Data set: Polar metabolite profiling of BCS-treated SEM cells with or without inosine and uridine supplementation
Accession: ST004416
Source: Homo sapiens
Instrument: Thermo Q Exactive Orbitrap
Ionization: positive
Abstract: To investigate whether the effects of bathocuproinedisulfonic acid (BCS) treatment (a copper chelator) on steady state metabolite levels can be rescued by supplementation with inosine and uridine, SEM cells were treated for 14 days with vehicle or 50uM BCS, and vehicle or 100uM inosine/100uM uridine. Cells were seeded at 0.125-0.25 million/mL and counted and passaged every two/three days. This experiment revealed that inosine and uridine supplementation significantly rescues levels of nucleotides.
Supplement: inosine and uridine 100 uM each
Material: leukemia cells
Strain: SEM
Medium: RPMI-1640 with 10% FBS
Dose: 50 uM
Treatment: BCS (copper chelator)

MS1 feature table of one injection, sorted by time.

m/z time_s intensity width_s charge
259.092 488 1.8e5 14 -
121.069 488 1.8e5 23 -
114.055 488 1.7e5 17 -
480.115 488 1.7e5 21 -
284.097 488 1.6e5 18 -
274.103 488 1.6e5 8 -
415.064 488 1.6e5 18 -
132.068 488 1.5e5 11 -
180.087 488 1.5e5 10 -
501.066 489 4.8e5 10 -
473.119 489 4.7e5 13 -
322.076 489 4.1e5 22 -
387.035 489 2.3e5 8 -
130.032 489 2.3e5 18 -
236.076 489 1.9e5 17 -
396.113 489 1.6e5 18 -
539.038 489 1.6e5 18 -
364.123 489 1.2e5 14 -
130.066 490 3.8e5 11 -
130.039 490 3.4e5 14 -
130.034 490 3.2e5 11 -
147.095 490 3.0e5 20 -
540.045 490 3.0e5 17 -
626.079 490 3.0e5 11 -
321.079 490 2.9e5 21 -
485.074 490 2.2e5 21 -
179.064 490 1.3e5 17 -
108.011 491 4.8e5 16 -
102.074 491 2.4e5 25 -
633.066 491 2.2e5 23 -
147.091 491 2.2e5 17 -
758.080 491 2.2e5 21 -
312.092 491 2.0e5 23 -
403.232 491 1.2e5 13 -
666.132 493 7.6e5 15 -
289.054 493 2.7e5 25 -
338.085 493 2.2e5 23 -
746.567 493 2.1e5 15 -
91.058 493 1.9e5 22 -
487.074 493 1.5e5 20 -
306.081 493 1.4e5 16 -
734.567 493 1.3e5 15 -
360.149 494 4.6e5 17 -
131.055 494 3.8e5 25 -
130.041 494 3.1e5 28 -
235.634 494 2.5e5 14 -
274.091 494 2.1e5 23 -
304.065 494 1.7e5 17 -
376.067 494 1.6e5 22 -
211.064 494 1.5e5 17 -
271.043 494 1.0e5 10 -
85.028 495 6.7e5 15 -
253.091 495 4.1e5 17 -
301.113 495 3.0e5 14 -
333.569 495 2.9e5 14 -
115.039 495 2.2e5 22 -
96.016 495 2.0e5 18 -
258.060 495 1.6e5 20 -
270.053 495 1.4e5 10 -
304.113 495 1.3e5 9 -
168.069 495 1.3e5 15 -
84.042 495 1.1e5 11 -
486.071 496 7.5e5 24 -
399.033 496 3.8e5 15 -
128.026 496 2.8e5 17 -
272.043 496 1.9e5 15 -
170.045 496 1.2e5 11 -
218.995 496 1.2e5 9 -
113.023 497 6.8e5 22 -
293.084 497 5.7e5 23 -
111.008 497 5.2e5 23 -
351.055 497 3.9e5 23 -
393.082 497 3.2e5 23 -
248.076 497 2.9e5 22 -
217.082 497 2.5e5 16 -
667.133 497 2.2e5 15 -
507.064 497 1.9e5 15 -
426.104 497 1.8e5 9 -
255.058 497 1.6e5 8 -
185.092 497 1.3e5 11 -
215.066 498 7.2e5 17 -
156.029 498 6.7e5 22 -
268.102 498 4.7e5 23 -
218.066 498 3.6e5 18 -
433.094 498 3.5e5 28 -
97.028 498 3.2e5 26 -
375.052 498 3.0e5 17 -
197.056 498 2.7e5 17 -
144.065 498 2.3e5 21 -
244.165 498 2.0e5 23 -
260.076 498 1.9e5 21 -
391.085 498 1.7e5 7 -
144.029 498 1.7e5 18 -
128.071 498 1.6e5 7 -
450.105 498 1.6e5 13 -
400.144 498 1.4e5 8 -
213.087 498 1.2e5 10 -
262.092 498 1.1e5 8 -
159.029 500 7.6e5 18 -
147.072 500 7.2e5 8 -
